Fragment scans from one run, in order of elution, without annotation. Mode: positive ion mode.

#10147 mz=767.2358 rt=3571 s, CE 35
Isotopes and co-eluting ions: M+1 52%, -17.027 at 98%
**MAJOR [above 33% of base peak]** 748.485, 749.532, 731.240, 301.273, 550.150, 635.276
**MODERATE [8-33%]** 632.252, 271.248, 519.256, 302.161, 303.130, 678.945, 629.320, 258.002, 575.167, 669.646, 591.413, 425.321, 464.513, 532.684, 598.292, 440.935, 689.978, 638.105, 737.388, 699.981, 738.466, 549.200

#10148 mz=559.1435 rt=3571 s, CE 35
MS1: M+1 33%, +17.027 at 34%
**MAJOR [above 33% of base peak]** 541.323, 542.462, 444.362
**MODERATE [8-33%]** 398.420, 543.527, 523.492, 531.703, 524.488, 456.014, 376.975, 461.877, 271.198, 363.431, 486.259, 546.308, 429.797, 447.105, 407.735, 433.166, 380.981, 249.109, 490.023, 411.168, 265.112
**MINOR [below 8%]** 352.127, 399.699, 515.545, 484.233

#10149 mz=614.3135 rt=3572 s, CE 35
**MAJOR [above 33% of base peak]** 595.440, 596.383, 569.601
**MODERATE [8-33%]** 604.681, 578.176, 450.174, 449.082, 528.092, 591.499, 532.890, 367.052, 552.309, 570.506, 581.342, 412.435, 451.357, 378.440, 261.254, 405.072, 568.507, 523.430, 540.234, 453.543, 388.415, 467.042, 527.069, 480.651, 319.000

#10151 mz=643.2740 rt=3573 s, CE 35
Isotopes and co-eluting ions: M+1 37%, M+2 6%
**MAJOR [above 33% of base peak]** 522.291
**MINOR [below 8%]** 478.323, 611.281, 625.282, 520.289, 490.268, 508.400

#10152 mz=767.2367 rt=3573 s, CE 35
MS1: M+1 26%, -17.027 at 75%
**MAJOR [above 33% of base peak]** 749.502, 748.515, 633.319, 302.243, 271.876, 519.136
**MODERATE [8-33%]** 549.426, 686.174, 731.152, 560.587, 639.530, 301.065, 551.287, 480.300, 303.122, 703.149, 525.311, 483.108, 270.994, 723.617, 590.466, 665.819, 501.885, 705.378, 742.707, 715.981, 335.174, 710.392

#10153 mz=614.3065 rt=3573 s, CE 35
**MAJOR [above 33% of base peak]** 596.320, 595.320, 569.456, 449.886
**MODERATE [8-33%]** 577.187, 570.453, 401.367, 606.493, 431.289, 581.113, 449.078, 269.141, 540.448, 522.543, 568.297, 256.258, 585.782, 420.205, 597.429, 599.035, 291.260
**MINOR [below 8%]** 528.013, 554.085, 563.583, 515.102, 567.314, 511.983, 467.719

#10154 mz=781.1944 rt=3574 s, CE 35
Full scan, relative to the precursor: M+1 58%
**MAJOR [above 33% of base peak]** 271.064, 519.183
**MODERATE [8-33%]** 533.160
**MINOR [below 8%]** 762.403, 313.217, 763.480, 748.391, 737.501, 745.371, 736.510, 401.251, 483.285, 730.931, 349.251, 660.701, 500.933, 649.147, 744.608, 615.497, 573.057, 245.286, 379.359, 355.240, 743.083, 582.252, 677.107, 367.286, 434.133

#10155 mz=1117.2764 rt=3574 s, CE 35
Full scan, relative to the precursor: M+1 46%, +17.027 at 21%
**MAJOR [above 33% of base peak]** 1099.527, 617.450, 892.298, 606.625, 1082.461, 1074.477, 963.233, 1057.645, 858.782, 457.414
**MODERATE [8-33%]** 618.193, 1018.677, 1087.401, 834.247, 763.144, 1021.450, 940.471, 755.582, 934.312, 970.520, 458.271
**MINOR [below 8%]** 594.316

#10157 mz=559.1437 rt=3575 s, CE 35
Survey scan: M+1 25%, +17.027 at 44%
**MAJOR [above 33% of base peak]** 540.544, 541.511, 515.270
**MODERATE [8-33%]** 413.401, 477.365, 311.022, 550.279, 523.391, 453.459, 531.773, 427.374, 513.486, 486.372, 530.354, 419.418, 429.205, 424.414, 499.480, 391.312
**MINOR [below 8%]** 277.047, 347.133, 434.309, 487.537, 444.503, 329.228, 484.470, 421.324, 460.141

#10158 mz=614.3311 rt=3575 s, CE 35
**MAJOR [above 33% of base peak]** 596.396, 569.730, 595.335, 575.531, 450.044, 431.324
**MODERATE [8-33%]** 570.590, 432.068, 449.009, 510.060, 586.633, 578.423, 451.416, 605.065, 283.189, 587.388, 523.226, 275.169, 483.885, 532.138, 568.900, 298.181, 527.843, 437.190, 434.426, 401.313, 544.062, 551.663

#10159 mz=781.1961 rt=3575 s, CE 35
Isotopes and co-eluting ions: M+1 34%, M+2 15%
**MAJOR [above 33% of base peak]** 271.068, 519.213
**MODERATE [8-33%]** 533.264, 762.377
**MINOR [below 8%]** 763.490, 709.134, 432.942, 619.160, 605.534, 515.328, 718.441, 349.060, 313.114, 497.311, 737.435, 736.356, 367.383, 475.223, 245.082, 759.796, 695.265, 748.537, 361.223, 674.442, 745.180, 648.763, 699.125, 337.226

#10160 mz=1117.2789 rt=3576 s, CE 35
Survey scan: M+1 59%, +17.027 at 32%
**MAJOR [above 33% of base peak]** 1032.517, 1099.510, 918.471, 1051.701, 750.174, 941.077, 617.257, 937.504, 726.275, 983.992
**MODERATE [8-33%]** 789.013, 1074.459, 955.541, 1087.385, 793.518, 667.561, 610.155, 1061.638, 862.797, 364.838, 1090.026, 951.590, 890.234, 432.324, 768.538, 815.177, 525.248, 590.703

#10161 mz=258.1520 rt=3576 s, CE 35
**MAJOR [above 33% of base peak]** 137.038
**MODERATE [8-33%]** 121.901, 241.140, 80.948, 119.981, 169.026
**MINOR [below 8%]** 95.065, 154.121, 239.201, 152.911, 212.223, 216.906, 78.925, 215.999, 230.278

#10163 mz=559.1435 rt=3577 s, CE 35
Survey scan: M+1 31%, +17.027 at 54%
**MAJOR [above 33% of base peak]** 541.302, 540.431
**MODERATE [8-33%]** 514.139, 505.710, 447.346, 311.344, 549.978, 499.467, 523.195, 397.162, 237.211, 483.534, 238.182, 497.382, 203.082, 252.225, 380.419, 512.375
**MINOR [below 8%]** 374.149, 466.979, 515.463, 510.066, 530.140, 536.060, 486.509, 531.486, 507.163, 446.006

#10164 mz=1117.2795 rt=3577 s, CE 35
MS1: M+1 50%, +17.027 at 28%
**MAJOR [above 33% of base peak]** 1099.462, 1100.608
**MODERATE [8-33%]** 1097.680, 649.181, 585.493, 1104.140, 538.400, 908.097, 1015.378, 345.008, 868.649, 1044.533, 1011.229, 1029.209, 750.315, 1074.762, 666.897, 646.391
**MINOR [below 8%]** 617.066, 1013.665, 893.453, 520.272, 353.143, 475.465

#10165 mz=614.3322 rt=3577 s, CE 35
**MAJOR [above 33% of base peak]** 596.421, 570.497, 595.344, 569.367, 578.342
**MODERATE [8-33%]** 450.071, 586.494, 585.328, 401.348, 431.952, 388.351, 566.102, 583.514, 533.589, 534.350, 522.789, 573.105, 434.836, 567.413, 453.246, 528.088, 541.224
**MINOR [below 8%]** 461.442, 345.804, 446.393, 553.376, 464.021, 584.325

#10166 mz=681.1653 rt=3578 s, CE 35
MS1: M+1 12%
**MAJOR [above 33% of base peak]** 301.175, 549.178
**MODERATE [8-33%]** 595.155, 286.166, 662.284
**MINOR [below 8%]** 663.199, 463.178, 505.174, 433.113, 258.027, 637.275, 619.946, 648.241, 530.614, 648.909, 546.695

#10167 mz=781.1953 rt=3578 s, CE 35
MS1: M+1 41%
**MAJOR [above 33% of base peak]** 271.070, 519.212
**MODERATE [8-33%]** 533.217, 763.521
**MINOR [below 8%]** 762.484, 313.224, 754.557, 716.445, 748.356, 367.248, 475.244, 737.374, 736.456, 349.122, 649.503, 432.909, 695.397, 598.899, 691.771, 645.305, 501.180, 718.620, 781.184, 735.133, 742.123, 745.102, 301.243, 644.382

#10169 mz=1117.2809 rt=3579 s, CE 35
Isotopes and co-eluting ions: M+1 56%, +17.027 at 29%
**MAJOR [above 33% of base peak]** 1072.639, 1030.543, 1085.827, 1098.956, 1073.710, 907.577, 1017.519, 475.537, 982.989, 1097.992, 942.214
**MODERATE [8-33%]** 951.432, 919.661, 828.750, 1084.459, 1031.802, 1071.592, 986.308, 855.958, 426.320, 617.065, 739.594, 874.451, 520.637, 908.496
**MINOR [below 8%]** 1080.221

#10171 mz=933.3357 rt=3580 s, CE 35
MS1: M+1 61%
**MAJOR [above 33% of base peak]** 519.261, 685.356, 271.026
**MODERATE [8-33%]** 667.465, 914.783, 915.526, 720.992
**MINOR [below 8%]** 896.675, 361.369, 313.261, 349.339, 265.169, 887.513, 762.442, 709.381, 699.775, 379.041, 727.288, 432.851, 850.711, 847.742, 599.721, 614.504, 803.077, 623.173, 783.518, 737.069, 911.326

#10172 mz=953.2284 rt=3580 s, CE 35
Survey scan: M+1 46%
**MAJOR [above 33% of base peak]** 796.225
**MODERATE [8-33%]** 433.159, 794.954, 634.209, 271.182, 633.217, 272.096, 598.214, 909.581, 935.186, 934.081, 395.263
**MINOR [below 8%]** 760.211, 519.340, 789.240, 573.345, 732.212, 922.102, 410.362, 331.169, 788.214, 846.801, 615.053, 434.206, 635.317, 818.609, 790.643, 812.874

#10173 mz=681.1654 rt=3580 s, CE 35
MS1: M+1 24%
**MAJOR [above 33% of base peak]** 301.110, 549.149
**MODERATE [8-33%]** 286.123
**MINOR [below 8%]** 662.572, 595.240, 505.369, 258.103, 463.076, 663.580, 433.129, 637.176, 531.066, 644.465, 519.212, 343.151, 648.074

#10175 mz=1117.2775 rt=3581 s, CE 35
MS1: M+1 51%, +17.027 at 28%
**MAJOR [above 33% of base peak]** 1098.517, 746.553, 1045.675, 982.220, 554.615, 936.592, 1054.555
**MODERATE [8-33%]** 958.766, 537.295, 1073.104, 1016.784, 1072.398, 739.499, 736.582, 880.287, 765.198, 717.480, 679.270
**MINOR [below 8%]** 993.482, 792.519

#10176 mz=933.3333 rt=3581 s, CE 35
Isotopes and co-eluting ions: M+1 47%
**MAJOR [above 33% of base peak]** 519.215, 271.127
**MODERATE [8-33%]** 685.338, 349.221
**MINOR [below 8%]** 667.234, 915.300, 897.043, 433.053, 361.174, 649.779, 914.595, 313.036, 396.903, 325.404, 849.212, 378.973, 666.222, 367.078, 748.436, 501.082, 283.128, 613.391, 463.195, 631.218, 597.221, 875.095, 780.198, 521.114

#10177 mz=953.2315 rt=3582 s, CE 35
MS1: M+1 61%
**MAJOR [above 33% of base peak]** 796.343, 795.024, 271.156, 434.282, 934.356, 272.024
**MODERATE [8-33%]** 433.098, 633.440, 634.204, 616.262, 797.317, 935.905, 800.357, 914.459, 931.294, 519.259, 908.705, 597.651, 703.831, 839.656, 598.701, 819.551, 669.608, 512.501, 826.079, 872.303, 778.129, 686.164

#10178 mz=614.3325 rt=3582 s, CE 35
**MAJOR [above 33% of base peak]** 596.426, 569.404, 595.491, 570.225
**MODERATE [8-33%]** 449.998, 597.303, 401.129, 540.591, 573.116, 528.068, 541.438, 377.466, 567.404, 587.437, 490.284, 553.377, 583.689, 606.941, 585.502, 449.034, 204.126, 578.148, 493.557, 444.290
**MINOR [below 8%]** 453.151, 520.988, 441.337, 464.256

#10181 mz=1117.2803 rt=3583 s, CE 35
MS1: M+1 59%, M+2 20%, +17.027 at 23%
**MAJOR [above 33% of base peak]** 1080.039, 846.448, 736.202, 970.938, 765.838, 738.207, 1055.239, 815.057, 1025.805, 1098.625, 953.066
**MODERATE [8-33%]** 521.364, 1031.280, 1072.366, 475.487, 990.870, 722.456, 1050.142

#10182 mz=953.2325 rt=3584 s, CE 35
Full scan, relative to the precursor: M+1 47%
**MAJOR [above 33% of base peak]** 796.235, 795.472, 934.311
**MODERATE [8-33%]** 272.214, 935.543, 633.178, 270.917, 819.942, 598.444, 615.596, 634.342, 616.336, 818.180, 790.192, 911.641, 794.754
**MINOR [below 8%]** 813.160, 759.316, 642.419, 434.327, 377.188, 858.799, 776.293, 597.741, 667.123, 378.992, 741.555, 835.525

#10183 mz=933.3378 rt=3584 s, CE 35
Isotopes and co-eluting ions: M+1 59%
**MAJOR [above 33% of base peak]** 519.247, 685.392
**MODERATE [8-33%]** 271.068, 915.314, 914.373
**MINOR [below 8%]** 433.194, 667.600, 313.196, 907.657, 885.402, 349.220, 501.243, 378.841, 751.179, 897.042, 709.484, 572.836, 846.921, 361.254, 851.922, 925.926, 327.387, 295.359, 889.335, 833.228, 855.066, 820.612, 897.813

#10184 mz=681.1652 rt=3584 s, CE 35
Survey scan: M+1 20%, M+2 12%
**MAJOR [above 33% of base peak]** 301.078, 549.243
**MODERATE [8-33%]** 286.082
**MINOR [below 8%]** 463.065, 663.295, 594.912, 662.333, 505.194, 433.279, 637.474, 258.034, 343.075, 595.539

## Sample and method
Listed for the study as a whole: Petroselinum crispum, blank sample
Instrument: LTQ-FT (Thermo Fisher Scientific)
This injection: treatment: cultivation shelf grown; cultivar: Paramount; organism: Petroselinum crispum; tissue: shoot
Title: LC-MS analysis of parsley
Accession: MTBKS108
